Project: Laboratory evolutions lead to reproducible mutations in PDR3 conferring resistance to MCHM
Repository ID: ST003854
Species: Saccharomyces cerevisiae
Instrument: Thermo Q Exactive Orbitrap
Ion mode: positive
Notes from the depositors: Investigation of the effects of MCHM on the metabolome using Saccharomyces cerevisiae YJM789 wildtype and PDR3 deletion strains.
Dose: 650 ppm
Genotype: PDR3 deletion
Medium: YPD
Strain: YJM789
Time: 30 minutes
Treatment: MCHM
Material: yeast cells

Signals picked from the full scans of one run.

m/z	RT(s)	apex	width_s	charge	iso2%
247.944	187	1.8e5	14	-	-
380.337	187	1.6e5	14	-	-
118.123	187	1.5e5	15	-	-
251.192	187	1.3e5	5	-	-
152.995	188	2.6e6	22	-	-
169.978	188	2.1e6	66	-	-
328.916	188	2.0e6	6	1	60
99.014	188	1.8e6	6	-	-
138.995	188	1.7e6	9	-	-
88.510	188	1.3e6	7	-	-
257.465	188	1.1e6	5	3	-
155.991	188	8.8e5	22	-	-
287.889	188	7.6e5	6	-	-
111.969	188	4.9e5	7	-	-
157.006	188	4.4e5	8	-	-
97.969	188	4.4e5	22	-	-
243.018	188	4.1e5	8	-	-
304.892	188	3.9e5	18	-	-
496.878	188	3.9e5	3	-	-
117.028	188	3.8e5	8	-	-
180.022	188	3.5e5	9	-	-
199.996	188	3.4e5	6	-	-
110.027	188	3.4e5	6	-	-
276.897	188	3.4e5	18	-	-
159.969	188	3.4e5	9	-	-
72.938	188	3.2e5	23	-	-
137.988	188	3.2e5	21	-	-
160.965	188	3.2e5	20	-	-
222.017	188	3.1e5	21	-	-
294.147	188	2.6e5	4	-	-
209.946	188	2.6e5	18	-	-
299.913	188	2.5e5	9	-	-
131.975	188	2.4e5	18	-	-
223.015	188	2.4e5	6	-	-
96.961	188	2.4e5	20	-	-
326.920	188	2.0e5	16	-	-
178.562	188	1.9e5	14	-	-
243.102	188	1.7e5	20	-	-
192.062	188	2.3e6	4	1	19
152.036	188	2.0e6	4	-	-
296.966	188	1.3e6	4	-	-
170.041	188	1.3e6	5	-	-
108.016	188	1.2e6	9	-	-
74.531	188	1.0e6	2	-	-
110.009	188	9.7e5	4	-	-
77.999	188	8.5e5	22	-	-
104.547	188	6.7e5	4	-	-
169.046	188	6.6e5	4	-	-
83.038	188	6.3e5	4	-	-
129.959	188	6.1e5	21	-	-
103.051	188	5.9e5	5	-	-
147.072	188	5.9e5	4	-	-
83.537	188	5.5e5	5	-	-
203.007	188	5.0e5	4	-	-
104.049	188	4.8e5	5	-	-
92.041	188	4.6e5	4	-	-
168.484	188	4.5e5	20	-	-
170.985	188	4.4e5	9	-	-
74.034	188	4.0e5	4	-	-
248.148	188	3.5e5	19	-	-
255.939	188	3.4e5	4	-	-
139.963	188	3.3e5	20	-	-
280.993	188	2.3e5	14	-	-
232.173	188	2.0e5	3	-	-
415.854	189	1.5e6	4	3	-
115.558	189	1.3e6	4	-	-
141.051	189	1.0e6	4	-	-
95.546	189	9.3e5	6	-	-
74.033	189	8.1e5	5	-	-
115.059	189	7.8e5	5	-	-
555.595	189	7.5e5	4	3	-
82.014	189	7.3e5	5	-	-
122.521	189	7.0e5	5	-	-
53.019	189	6.0e5	6	-	-
115.061	189	5.3e5	4	-	-
118.526	189	3.5e5	21	-	-
83.035	189	3.3e5	4	-	-
414.214	189	3.0e5	6	-	-
83.040	189	2.3e5	6	-	-
111.010	189	1.7e5	5	-	-
98.509	189	1.7e5	6	-	-
110.037	190	4.1e5	22	-	-
175.492	190	3.0e5	12	-	-
197.013	190	2.7e5	20	-	-
386.194	190	2.0e5	5	-	-
90.092	190	1.5e5	15	-	-
190.112	191	1.3e6	3	-	-
130.522	191	1.0e6	14	-	-
249.458	191	6.4e5	5	-	-
124.043	191	5.8e5	6	-	-
393.913	191	4.3e5	3	-	-
524.882	191	4.3e5	3	-	-
108.023	191	2.1e5	12	-	-
319.285	191	1.7e5	14	-	-
128.082	191	1.4e5	3	-	-
115.016	192	2.6e6	5	-	-
102.510	192	2.3e6	5	-	-
194.975	192	2.0e6	5	-	-
116.015	192	1.8e6	5	-	-
103.508	192	1.4e6	5	-	-
156.593	192	1.1e6	5	-	-
251.167	192	9.7e5	4	-	-
93.505	192	9.2e5	5	-	-
104.508	192	8.6e5	5	-	-
215.803	192	6.3e5	3	-	-
149.953	192	5.8e5	5	-	-
94.503	192	5.5e5	5	-	-
192.124	192	5.4e5	5	-	-
167.780	192	5.4e5	3	-	-
408.543	192	5.3e5	4	3	-
162.985	192	4.5e5	5	-	-
114.519	192	3.9e5	4	-	-
115.517	192	3.8e5	4	-	-
95.502	192	3.8e5	5	-	-
237.020	192	3.6e5	17	-	-
177.780	192	2.8e5	6	-	-
266.167	192	2.8e5	3	-	-
151.950	192	2.7e5	3	-	-
196.994	192	2.1e5	13	-	-
166.981	192	1.5e5	6	-	-
144.982	192	2.6e6	17	-	-
142.590	192	2.5e6	4	-	-
499.602	192	3.6e5	3	-	-
258.187	192	3.2e5	5	-	-
294.690	192	3.0e5	3	-	-
119.014	192	2.9e5	12	-	-
284.172	192	2.6e5	4	-	-
244.184	192	2.4e5	4	-	-
154.967	192	2.2e5	25	-	-
195.994	193	2.3e6	30	-	-
208.653	193	1.3e6	5	2	-
194.650	193	1.1e6	6	2	-
146.981	193	9.5e5	22	-	-
199.132	193	8.4e5	6	-	-
280.812	193	8.4e5	5	3	-
223.161	193	6.0e5	4	-	-
102.030	193	5.8e5	7	-	-
213.135	193	3.5e5	11	-	-
418.243	193	3.1e5	5	-	-
257.179	193	3.1e5	6	-	-
252.163	193	2.8e5	4	-	-
247.130	193	2.5e5	6	-	-
225.645	193	2.5e5	3	-	-
273.174	193	2.4e5	3	-	-
247.658	193	2.1e5	3	-	-
129.103	193	2.0e5	20	-	-
279.165	194	1.5e6	5	3	-
430.684	194	9.0e5	3	-	-
259.171	194	4.7e5	7	-	-
222.656	194	4.7e5	3	-	-
453.234	194	4.5e5	5	3	-
490.580	194	4.1e5	6	3	-
200.985	194	2.7e5	49	-	-
227.643	194	2.5e5	10	-	-
130.103	194	2.5e5	5	-	-
139.438	194	2.3e5	3	-	-
184.486	194	2.3e5	22	-	-
430.434	195	9.8e5	3	-	-
240.162	195	6.3e5	9	2	-
573.576	195	5.8e5	2	-	-
111.035	195	4.8e5	3	-	-
237.176	195	4.2e5	6	-	-
158.453	195	3.6e5	6	-	-
146.519	195	3.2e5	8	-	-
230.169	195	2.8e5	3	-	-
83.072	195	2.4e5	22	-	-
340.834	195	2.1e5	5	-	-
246.659	195	2.0e5	15	-	-
82.023	196	2.5e6	9	-	-
103.032	196	2.2e6	9	-	-
155.505	196	2.0e6	5	-	-
123.046	196	1.9e6	9	-	-
70.013	196	1.9e6	9	-	-
112.039	196	1.9e6	7	-	-
312.943	196	1.8e6	7	-	-
171.006	196	1.7e6	7	-	-
84.960	196	1.2e6	8	-	-
83.518	196	1.0e6	4	-	-
271.917	196	1.0e6	9	-	-
143.997	196	9.8e5	7	-	-
163.491	196	8.6e5	7	-	-
227.046	196	8.5e5	12	-	-
154.486	196	8.2e5	6	-	-
167.515	196	7.2e5	6	-	-
169.991	196	7.0e5	9	-	-
123.546	196	6.8e5	10	-	-
384.537	196	6.4e5	6	3	-
121.040	196	6.2e5	10	-	-
260.925	196	6.2e5	10	-	-
144.992	196	6.0e5	8	-	-
92.523	196	5.9e5	7	-	-
113.534	196	5.8e5	8	-	-
143.011	196	5.4e5	8	-	-
154.005	196	5.0e5	7	-	-
273.955	196	4.9e5	4	-	-
168.011	196	4.9e5	8	-	-
226.146	196	4.7e5	10	-	-
112.036	196	4.7e5	9	-	-
173.117	196	4.6e5	6	-	-
132.552	196	4.4e5	11	-	-
